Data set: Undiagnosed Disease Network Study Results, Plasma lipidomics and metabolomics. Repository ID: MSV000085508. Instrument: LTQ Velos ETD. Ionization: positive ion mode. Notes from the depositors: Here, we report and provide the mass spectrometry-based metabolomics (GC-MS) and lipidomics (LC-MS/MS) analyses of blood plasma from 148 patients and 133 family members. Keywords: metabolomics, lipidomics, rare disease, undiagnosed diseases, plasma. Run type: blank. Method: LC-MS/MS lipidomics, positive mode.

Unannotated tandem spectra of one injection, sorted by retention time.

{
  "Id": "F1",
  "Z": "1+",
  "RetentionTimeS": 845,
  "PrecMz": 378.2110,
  "data": [[361.2563,67],[360.2795,100],[343.3621,30],[342.3015,9],[320.1420,21],[319.1115,10],[318.2588,12],[264.2682,12],[248.1468,14],[157.1506,12],[123.0333,21],[113.0037,24],[99.0541,14],[97.0579,29]]
}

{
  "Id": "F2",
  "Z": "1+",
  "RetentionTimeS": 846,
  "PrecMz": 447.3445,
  "data": [[431.2578,41],[430.2307,33],[413.3287,15],[388.2350,9],[308.2051,49],[307.2259,30],[290.1161,88],[289.1442,69],[288.2067,9],[148.9178,10],[142.1063,58],[141.0439,100],[99.0362,32],[85.0574,35]]
}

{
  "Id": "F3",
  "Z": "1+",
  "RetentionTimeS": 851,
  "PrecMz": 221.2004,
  "data": [[203.9331,11],[203.0968,100],[193.1376,12],[177.1480,4],[175.1574,38],[165.0500,11],[163.1704,16],[161.9454,6],[160.9938,31],[147.1880,7],[136.1373,6],[133.0941,18],[125.1260,8],[111.0068,15]]
}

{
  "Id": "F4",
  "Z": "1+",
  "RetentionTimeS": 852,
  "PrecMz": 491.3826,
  "data": [[483.4322,13],[482.7549,39],[474.3950,43],[473.1974,100],[456.3281,10],[455.2965,15],[447.2702,11],[433.2411,19],[432.2660,10],[431.1681,40],[417.2897,8],[406.1252,9],[403.3188,13],[263.2983,9]]
}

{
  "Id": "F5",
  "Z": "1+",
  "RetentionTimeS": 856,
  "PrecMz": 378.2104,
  "data": [[361.2414,79],[360.1854,100],[343.2096,38],[336.3634,19],[319.0734,16],[293.1289,27],[248.1620,24],[157.0525,19],[141.1443,22],[123.0592,20],[115.0422,24],[112.9533,23],[99.0692,29],[97.1206,23]]
}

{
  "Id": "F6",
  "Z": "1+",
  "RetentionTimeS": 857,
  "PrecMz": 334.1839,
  "data": [[317.2509,100],[299.1310,26],[171.0383,37],[168.9452,32],[167.0710,33],[149.0500,42],[123.0569,18],[115.0328,31],[113.0040,31],[111.0205,20],[108.9599,37],[101.1048,51],[98.9272,25],[96.9927,33]]
}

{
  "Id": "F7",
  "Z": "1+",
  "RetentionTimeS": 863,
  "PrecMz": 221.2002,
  "data": [[204.1785,12],[203.1161,100],[193.1022,20],[185.1096,11],[178.9963,8],[175.0743,37],[165.1481,11],[163.1329,15],[161.1032,19],[151.1247,6],[149.1555,6],[147.1414,5],[135.0521,5],[124.9260,9]]
}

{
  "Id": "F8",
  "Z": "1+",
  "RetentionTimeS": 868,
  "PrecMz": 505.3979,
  "data": [[497.1099,100],[488.2508,36],[487.3010,73],[470.2613,11],[469.3864,12],[461.1399,10],[459.3696,13],[447.2485,31],[446.1755,24],[445.1794,23],[429.4510,11],[421.1191,19],[420.0264,14],[329.2685,10]]
}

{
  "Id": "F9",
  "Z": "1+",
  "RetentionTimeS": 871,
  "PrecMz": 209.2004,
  "data": [[192.1708,6],[191.1245,100],[182.2149,24],[181.1713,11],[167.1223,46],[163.1747,16],[153.0751,7],[152.1138,9],[151.1162,13],[148.9843,26],[138.8792,9],[135.1456,8],[124.1024,5],[123.0145,8]]
}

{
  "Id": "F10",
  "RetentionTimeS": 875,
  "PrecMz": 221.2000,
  "data": [[204.0295,8],[203.0485,100],[193.1373,9],[179.1178,27],[177.1481,14],[175.1100,26],[165.1182,9],[163.1489,28],[161.1174,15],[151.8634,6],[150.9351,7],[136.9270,6],[133.0659,9],[109.0900,10]]
}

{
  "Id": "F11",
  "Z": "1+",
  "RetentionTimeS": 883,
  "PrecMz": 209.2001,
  "data": [[192.2299,9],[191.0733,100],[181.9820,25],[173.2214,4],[167.1532,37],[154.1817,2],[153.0139,10],[152.1013,11],[151.1776,13],[149.0485,33],[135.1717,6],[123.0952,6],[109.1144,5],[100.0551,3]]
}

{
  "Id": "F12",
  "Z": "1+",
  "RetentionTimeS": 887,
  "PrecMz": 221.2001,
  "data": [[204.0630,12],[203.0407,100],[193.1327,27],[185.1915,8],[179.0606,20],[175.0903,16],[165.1128,6],[163.1464,18],[161.1555,19],[151.0477,19],[146.8931,16],[137.1781,12],[133.0754,13],[109.0574,12]]
}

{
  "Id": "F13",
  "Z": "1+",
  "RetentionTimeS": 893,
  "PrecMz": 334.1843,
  "data": [[317.1827,100],[316.1418,39],[299.2309,23],[204.1178,16],[171.0713,24],[169.0748,26],[167.0083,17],[149.1000,17],[123.0128,25],[115.0127,30],[113.0142,23],[108.9645,26],[100.9182,28],[97.0556,34]]
}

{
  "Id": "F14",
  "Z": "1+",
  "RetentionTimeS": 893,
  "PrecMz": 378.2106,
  "data": [[363.7861,51],[360.2164,50],[293.2299,56],[240.2766,58],[132.9806,55],[131.0694,87],[118.8572,55],[115.0753,100],[113.0591,61],[101.0587,70],[99.0438,87],[97.0640,84]]
}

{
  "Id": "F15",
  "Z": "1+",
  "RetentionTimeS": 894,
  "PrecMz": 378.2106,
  "data": [[361.1902,84],[360.1414,100],[343.1603,31],[320.0790,23],[318.1326,39],[248.1582,31],[157.0474,31],[137.0552,30],[114.9921,46],[112.9669,43],[111.0356,27],[100.9591,23],[99.0585,32],[96.9578,31]]
}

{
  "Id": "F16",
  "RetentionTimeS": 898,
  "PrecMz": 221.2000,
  "data": [[203.0938,100],[193.1115,15],[189.0412,13],[179.0823,16],[177.1609,8],[175.1089,30],[165.0647,13],[163.0956,17],[161.1115,32],[151.1329,11],[147.1054,12],[133.0181,8],[125.1203,10],[123.0503,10]]
}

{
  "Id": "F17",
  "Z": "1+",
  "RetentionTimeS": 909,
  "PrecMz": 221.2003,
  "data": [[203.1335,100],[193.1865,6],[179.1187,7],[178.2132,5],[175.1214,20],[165.1432,5],[163.1892,22],[161.1573,13],[151.1614,8],[146.8328,5],[137.1006,7],[125.0907,12],[120.9492,5],[113.0653,5]]
}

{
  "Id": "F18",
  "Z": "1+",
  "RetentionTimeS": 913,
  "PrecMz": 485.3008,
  "data": [[425.1778,66],[353.1919,77],[329.1682,42],[297.1276,49],[295.1528,36],[253.1402,43],[239.1226,34],[223.0935,92],[211.0958,48],[209.0772,55],[195.0991,36],[190.9875,34],[181.0828,100],[123.0410,89]]
}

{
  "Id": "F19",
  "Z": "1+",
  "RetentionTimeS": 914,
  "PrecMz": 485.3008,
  "data": [[468.2319,33],[467.2292,100],[466.3965,24],[441.1664,14],[427.2318,34],[426.3359,16],[425.2035,57],[411.2378,19],[401.0472,14],[400.0948,15],[397.2082,26],[359.1392,29],[355.1351,26],[353.2631,14]]
}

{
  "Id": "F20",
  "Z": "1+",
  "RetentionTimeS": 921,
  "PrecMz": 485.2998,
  "data": [[425.1794,74],[405.1011,42],[353.1916,96],[344.1886,87],[330.1719,60],[329.1706,89],[325.1607,57],[295.1504,45],[280.8711,40],[209.0783,65],[195.0995,48],[181.0823,87],[164.9201,61],[123.0412,100]]
}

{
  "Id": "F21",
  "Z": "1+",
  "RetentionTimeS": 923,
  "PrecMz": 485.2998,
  "data": [[468.3192,64],[467.3199,100],[441.3055,25],[427.3098,47],[426.1758,27],[425.1231,95],[401.1507,22],[397.2031,30],[395.3962,21],[359.2512,26],[355.1641,29],[353.2906,29],[253.1154,31],[223.1777,23]]
}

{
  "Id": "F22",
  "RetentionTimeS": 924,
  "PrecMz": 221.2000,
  "data": [[204.2024,18],[203.1776,100],[197.0382,7],[193.1075,21],[179.1954,29],[177.1704,9],[165.1323,15],[164.1535,10],[163.1373,21],[161.1078,23],[149.1457,16],[147.0609,9],[145.1452,7],[123.1643,8]]
}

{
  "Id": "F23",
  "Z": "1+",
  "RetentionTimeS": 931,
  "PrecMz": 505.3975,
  "data": [[497.4913,65],[496.8554,100],[488.3737,70],[487.4180,99],[461.1935,31],[447.2183,38],[446.1498,28],[445.2104,33],[431.4667,24],[420.9958,40],[419.9503,26],[417.2967,29],[401.3916,34],[385.3152,21]]
}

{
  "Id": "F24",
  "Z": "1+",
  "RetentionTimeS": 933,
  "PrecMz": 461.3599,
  "data": [[444.2175,7],[443.3595,16],[401.1424,8],[321.1538,89],[307.1485,100],[303.1255,54],[289.2376,55],[167.0419,10],[155.0395,57],[148.9527,14],[141.0280,98],[99.1148,48],[85.0675,43],[83.0455,15]]
}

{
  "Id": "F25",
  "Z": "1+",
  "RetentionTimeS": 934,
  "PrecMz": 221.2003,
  "data": [[203.9823,10],[203.1537,100],[193.1932,23],[189.1795,5],[179.1172,16],[177.1923,7],[175.1428,32],[165.1064,8],[163.0887,26],[161.0687,21],[150.0918,5],[139.0543,6],[133.1463,6],[109.1427,7]]
}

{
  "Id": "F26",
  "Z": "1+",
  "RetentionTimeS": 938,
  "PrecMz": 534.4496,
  "data": [[534.4420,60],[525.8531,30],[517.3354,68],[516.5797,100],[499.2874,21],[498.2469,13],[476.1512,23],[475.1934,13],[474.4419,33],[461.3901,15],[449.0582,28],[447.2919,19],[404.2719,12],[371.3738,11]]
}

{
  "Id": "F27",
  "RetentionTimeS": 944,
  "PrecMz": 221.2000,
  "data": [[204.2248,12],[203.1788,100],[193.0374,8],[179.1270,12],[177.0398,6],[175.0548,26],[165.1132,11],[163.0993,20],[161.1065,23],[136.9417,6],[135.9645,6],[133.0806,6],[124.9904,7],[109.0820,5]]
}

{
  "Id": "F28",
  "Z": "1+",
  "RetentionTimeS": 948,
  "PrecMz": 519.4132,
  "data": [[502.3227,31],[501.3699,100],[484.1800,12],[483.1877,13],[476.2113,9],[461.2223,26],[460.1801,14],[459.1737,23],[457.2655,8],[445.2618,14],[435.1725,12],[431.2741,12],[371.0085,9],[280.1985,8]]
}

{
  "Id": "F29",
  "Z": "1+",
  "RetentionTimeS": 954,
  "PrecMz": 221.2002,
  "data": [[203.0502,100],[192.8996,18],[185.1035,10],[176.9203,21],[175.0719,28],[165.0508,11],[164.0983,7],[163.0478,28],[161.0135,28],[151.1233,8],[125.0745,13],[123.0856,6],[112.9610,5],[109.0549,10]]
}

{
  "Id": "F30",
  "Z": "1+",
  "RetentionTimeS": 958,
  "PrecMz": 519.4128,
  "data": [[513.5095,12],[502.5222,24],[501.4989,100],[484.3650,18],[475.4104,10],[461.2580,40],[459.2345,26],[443.2995,20],[435.2223,13],[434.0751,17],[430.9754,15],[389.3443,10],[387.2307,17],[313.3445,11]]
}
